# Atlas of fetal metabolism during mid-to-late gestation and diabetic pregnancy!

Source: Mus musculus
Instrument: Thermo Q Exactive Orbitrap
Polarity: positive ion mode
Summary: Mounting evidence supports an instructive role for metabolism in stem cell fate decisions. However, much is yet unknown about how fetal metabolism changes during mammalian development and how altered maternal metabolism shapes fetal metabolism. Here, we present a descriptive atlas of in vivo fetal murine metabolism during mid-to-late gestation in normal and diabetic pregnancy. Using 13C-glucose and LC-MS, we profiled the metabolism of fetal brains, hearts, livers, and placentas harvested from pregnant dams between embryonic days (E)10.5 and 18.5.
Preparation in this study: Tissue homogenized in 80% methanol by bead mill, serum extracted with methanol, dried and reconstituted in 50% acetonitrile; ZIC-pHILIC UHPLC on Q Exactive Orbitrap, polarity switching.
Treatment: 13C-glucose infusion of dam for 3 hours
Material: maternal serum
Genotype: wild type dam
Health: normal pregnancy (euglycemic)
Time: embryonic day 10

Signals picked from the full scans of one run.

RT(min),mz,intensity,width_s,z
2.67,244.997,3.7e4,40,-
2.67,304.210,3.1e4,18,-
2.72,590.358,3.0e5,37,1
2.72,188.091,1.8e5,50,-
2.72,154.049,1.5e5,34,-
2.72,176.037,1.3e5,47,-
2.72,304.299,1.1e5,40,-
2.72,434.336,8.9e4,25,-
2.72,518.337,6.3e4,31,-
2.72,130.065,5.1e4,50,-
2.72,220.136,4.8e4,31,-
2.72,164.128,4.5e4,21,-
2.72,923.783,4.4e4,34,-
2.77,190.086,3.3e5,40,1
2.77,309.325,3.2e5,43,1
2.77,380.085,2.0e5,53,-
2.77,146.081,1.3e5,59,-
2.77,262.023,1.2e5,44,-
2.77,178.053,1.1e5,50,-
2.77,122.081,4.9e4,124,-
2.77,153.045,4.5e4,31,-
2.83,233.091,1.5e5,41,-
2.83,160.042,6.3e4,38,-
2.83,250.093,3.3e4,22,-
2.83,146.046,2.9e4,25,-
2.88,280.214,9.0e4,22,-
2.88,276.195,7.0e4,130,-
2.88,211.143,5.2e4,50,-
2.88,232.117,2.9e4,38,-
2.88,74.060,2.7e4,121,-
2.93,271.074,3.5e5,35,1
2.93,144.065,2.7e5,47,1
2.93,206.084,9.7e4,25,-
2.93,297.143,6.1e4,59,-
2.93,212.084,5.6e4,25,-
2.93,245.149,5.1e4,98,-
2.93,510.353,3.3e4,19,-
2.93,295.245,2.8e4,12,-
2.93,279.133,2.8e4,44,-
2.93,189.113,2.4e4,164,-
2.98,148.133,3.8e5,41,1
2.98,190.107,3.1e5,154,1
2.98,142.086,1.5e5,53,-
2.98,286.102,1.3e5,35,-
2.98,231.133,8.5e4,56,-
2.98,400.242,8.1e4,139,-
2.98,109.032,6.8e4,25,-
2.98,212.175,5.9e4,44,-
2.98,118.123,5.6e4,38,-
2.98,85.065,3.3e4,26,-
2.98,898.780,2.7e4,19,-
2.98,139.075,2.6e4,38,-
3.03,281.294,3.1e5,44,-
3.03,168.065,2.1e5,29,-
3.03,212.103,7.4e4,38,-
3.03,240.101,6.1e4,35,-
3.03,170.081,3.4e4,57,-
3.03,150.055,3.3e4,29,-
3.03,237.195,2.6e4,109,-
3.09,116.070,8.4e4,113,-
3.09,192.152,4.5e4,26,-
3.09,229.081,3.8e4,29,-
3.09,128.070,3.2e4,83,-
3.09,117.055,2.8e4,29,-
3.14,219.018,1.5e5,44,-
3.14,169.060,1.4e5,44,-
3.14,168.101,1.3e5,38,-
3.14,113.035,6.7e4,35,-
3.14,283.103,6.0e4,41,-
3.14,151.061,5.8e4,38,-
3.14,154.061,4.6e4,53,-
3.14,282.334,4.3e4,16,-
3.14,462.150,4.2e4,29,-
3.14,113.071,4.2e4,26,-
3.14,212.100,3.8e4,22,-
3.14,174.075,3.5e4,93,-
3.14,236.044,3.4e4,38,-
3.14,189.123,2.2e4,41,-
3.14,251.063,2.0e4,16,-
3.14,354.283,1.9e4,99,-
3.14,222.079,1.6e4,26,-
3.19,221.014,4.7e4,45,-
3.19,188.070,4.1e4,32,-
3.19,134.081,4.0e4,48,-
3.19,240.999,3.9e4,38,-
3.19,165.113,2.9e4,222,-
3.19,237.122,2.6e4,45,-
3.19,227.102,1.8e4,48,-
3.19,900.794,1.4e4,22,-
3.25,223.107,1.2e5,38,-
3.25,160.075,2.6e4,29,-
3.25,136.075,1.9e4,48,-
3.25,213.159,1.9e4,74,-
3.30,309.143,4.9e4,35,-
3.30,192.065,4.2e4,38,-
3.30,276.180,3.7e4,73,-
3.30,228.062,3.3e4,29,-
3.30,223.096,1.9e4,64,-
3.35,217.118,1.7e5,51,-
3.35,224.091,1.2e5,48,1
3.35,228.268,2.5e4,58,-
3.35,227.211,1.5e4,36,-
3.41,391.959,2.5e4,48,-
3.46,150.112,4.3e4,51,-
3.46,253.263,3.0e4,48,-
3.46,212.073,2.2e4,58,-
3.46,225.122,1.2e4,29,-
3.46,157.122,1.2e4,22,-
3.51,242.099,1.9e5,42,1
3.51,256.164,8.9e4,127,-
3.51,268.103,7.1e4,42,-
3.51,261.028,4.6e4,45,-
3.51,234.150,3.7e4,45,-
3.51,217.081,3.3e4,61,-
3.51,231.083,3.3e4,29,-
3.51,257.112,2.9e4,39,-
3.51,151.086,2.4e4,48,-
3.51,212.053,2.3e4,61,-
3.51,248.069,2.3e4,12,-
3.51,226.127,2.2e4,45,-
3.51,184.096,2.1e4,55,-
3.51,258.073,2.0e4,26,-
3.51,156.041,1.8e4,13,-
3.51,191.048,1.8e4,29,-
3.51,262.192,1.6e4,36,-
3.51,143.070,1.5e4,39,-
3.51,88.022,1.5e4,23,-
3.51,186.106,1.4e4,51,-
3.51,246.114,1.4e4,22,-
3.51,279.100,1.4e4,23,-
3.51,166.049,1.4e4,16,-
3.51,238.179,1.3e4,29,-
3.51,178.107,1.2e4,29,-
3.56,258.107,1.2e5,39,-
3.56,145.097,3.6e4,74,-
3.56,257.980,3.4e4,19,-
3.56,220.030,2.0e4,26,-
3.56,396.914,1.5e4,45,-
3.56,104.042,1.5e4,67,-
3.56,313.982,1.4e4,23,-
3.62,242.112,1.1e5,38,1
3.62,139.050,6.6e4,42,-
3.62,212.125,3.6e4,39,-
3.62,323.180,2.9e4,39,-
3.62,195.073,2.4e4,29,-
3.62,434.037,2.4e4,70,-
3.62,220.081,2.0e4,32,-
3.62,231.142,1.5e4,67,-
3.62,196.096,1.2e4,29,-
3.68,213.051,9.5e4,29,-
3.68,253.137,9.2e4,32,-
3.68,126.066,5.7e4,42,-
3.68,384.178,5.0e4,42,-
3.68,124.039,5.0e4,39,-
3.68,90.055,3.9e4,51,-
3.68,197.128,2.9e4,48,-
3.68,340.101,1.5e4,36,-
3.73,256.148,2.9e5,35,-
3.73,162.054,8.0e4,29,-
3.73,271.092,4.8e4,39,-
3.73,293.257,3.9e4,35,-
3.73,342.201,3.8e4,118,-
3.73,255.144,3.4e4,42,-
3.73,139.042,3.0e4,29,-
3.73,182.102,2.9e4,39,-
3.73,114.060,2.3e4,16,-
3.73,183.041,2.2e4,38,-
3.73,280.161,1.9e4,57,-
3.73,199.072,1.5e4,13,-
3.73,135.075,1.5e4,29,-
3.73,318.189,1.4e4,23,-
3.73,159.101,1.0e4,26,-
3.79,171.076,1.0e5,42,-
3.79,259.052,7.8e4,48,-
3.79,186.075,4.4e4,35,-
3.79,136.061,4.0e4,29,-
3.79,203.102,2.0e4,58,-
3.79,234.982,2.0e4,29,-
3.79,332.151,1.8e4,13,-
3.79,165.075,1.6e4,32,-
3.79,208.063,1.4e4,45,-
3.79,277.198,1.3e4,61,-
3.84,328.138,2.5e5,42,-
3.84,176.070,1.7e5,29,1
3.84,114.034,1.0e5,19,-
3.84,329.141,9.5e4,42,-
3.84,210.133,6.9e4,35,-
3.84,168.032,6.4e4,26,-
3.84,176.091,6.3e4,92,-
3.84,114.061,5.9e4,13,-
3.84,395.336,3.6e4,19,-
3.84,114.073,2.9e4,23,-
3.84,215.138,2.7e4,58,-
3.84,322.101,2.4e4,38,-
3.84,177.111,2.4e4,90,-
3.84,333.175,2.0e4,13,-
3.84,190.014,1.8e4,23,-
3.84,257.168,1.2e4,39,-
3.84,159.076,1.1e4,29,-
3.89,227.124,1.3e5,19,-
